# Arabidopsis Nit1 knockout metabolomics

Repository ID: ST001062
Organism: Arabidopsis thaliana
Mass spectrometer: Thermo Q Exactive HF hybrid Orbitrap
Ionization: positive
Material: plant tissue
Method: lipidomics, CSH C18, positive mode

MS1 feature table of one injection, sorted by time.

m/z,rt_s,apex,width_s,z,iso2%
750.564,279,2.1e6,2,-,-
891.564,279,1.3e6,2,-,-
339.290,279,1.2e6,3,-,-
806.532,279,2.7e6,3,-,-
963.603,279,1.7e6,5,-,-
304.206,279,8.5e5,4,-,-
413.802,279,2.8e6,2,2,-
777.554,279,1.8e6,3,1,-
198.641,280,4.6e6,3,2,-
597.488,280,4.4e6,4,1,-
198.647,280,2.9e6,3,-,-
198.892,280,2.3e6,3,-,-
821.589,280,1.6e6,4,-,-
198.898,280,1.5e6,3,-,-
824.617,280,1.4e6,4,-,-
153.872,280,6.4e5,2,-,-
137.369,280,1.1e6,3,-,-
184.629,280,7.4e5,3,-,-
160.023,280,7.1e5,2,-,-
137.373,280,6.3e5,3,-,-
186.135,281,1.4e6,3,-,-
186.140,281,9.2e5,3,-,-
179.144,281,6.7e5,2,-,-
186.386,281,6.0e5,2,-,-
179.390,281,5.7e5,2,-,-
601.426,281,5.2e5,2,-,-
743.485,282,1.6e6,3,-,-
601.520,282,1.0e6,2,1,-
919.559,282,9.9e5,4,1,-
179.139,282,9.9e5,2,-,-
304.215,282,6.9e5,2,-,-
815.507,282,6.1e5,2,-,-
187.062,282,4.8e5,3,-,-
726.531,282,1.1e6,1,-,-
790.561,282,9.8e5,3,1,-
852.611,282,7.7e5,2,-,-
781.559,282,6.7e5,3,-,-
426.809,282,4.8e5,2,-,-
150.027,282,1.8e6,6,-,-
920.630,282,8.2e5,4,-,-
793.571,282,5.7e5,3,-,-
736.491,283,1.8e6,3,1,-
681.473,283,1.1e6,3,-,-
864.620,283,9.9e5,4,1,-
874.641,283,8.5e5,2,1,-
219.048,283,7.6e5,16,-,-
769.500,283,7.3e5,3,-,-
214.078,284,1.2e6,6,-,-
714.853,284,4.9e5,2,-,-
178.624,284,4.5e6,3,-,-
178.629,284,2.9e6,3,-,-
178.874,284,2.0e6,3,-,-
202.143,284,6.6e5,3,-,-
801.611,284,5.2e5,4,-,-
728.524,284,5.1e6,3,1,10
573.488,284,2.8e6,4,1,-
178.879,284,1.2e6,3,-,-
191.133,284,6.7e5,2,-,-
143.873,284,6.3e5,3,-,-
478.463,284,5.3e5,3,-,-
185.127,285,4.8e6,4,2,-
185.133,285,3.3e6,3,-,-
599.503,285,2.6e6,3,1,-
706.539,285,2.3e6,3,1,-
185.378,285,2.1e6,4,-,-
185.383,285,1.4e6,4,-,-
643.529,285,9.5e5,2,-,-
754.539,285,2.2e6,4,1,-
798.565,285,5.5e5,3,-,-
569.436,286,2.9e6,4,1,-
860.604,286,8.0e5,2,1,-
214.100,286,9.5e5,10,-,-
854.576,287,2.4e6,4,1,-
578.524,287,1.8e6,3,1,-
989.619,287,1.6e6,3,1,21
837.550,287,1.3e6,4,-,-
206.090,287,7.5e5,12,-,-
209.081,287,6.9e5,2,-,-
281.165,287,6.0e5,12,-,-
159.011,287,5.4e5,12,-,-
762.505,287,3.7e6,3,1,-
903.565,287,2.7e6,3,1,22
641.515,287,2.2e6,3,1,-
838.556,287,1.4e6,3,1,-
461.363,287,1.3e6,3,1,-
156.113,287,8.3e5,12,-,-
478.390,287,8.1e5,7,1,-
848.625,287,5.8e5,2,1,-
760.594,288,2.0e6,3,1,11
909.539,288,1.9e6,3,1,41
923.516,288,1.8e6,3,1,47
236.168,288,1.6e6,11,-,-
887.570,288,6.9e5,3,1,-
350.255,288,5.6e5,11,-,-
242.121,288,5.0e5,12,-,-
205.086,289,5.2e6,19,-,-
787.534,289,3.9e6,2,1,13
773.518,289,1.2e6,3,1,22
799.534,289,1.2e6,3,1,19
395.367,289,9.2e5,3,1,-
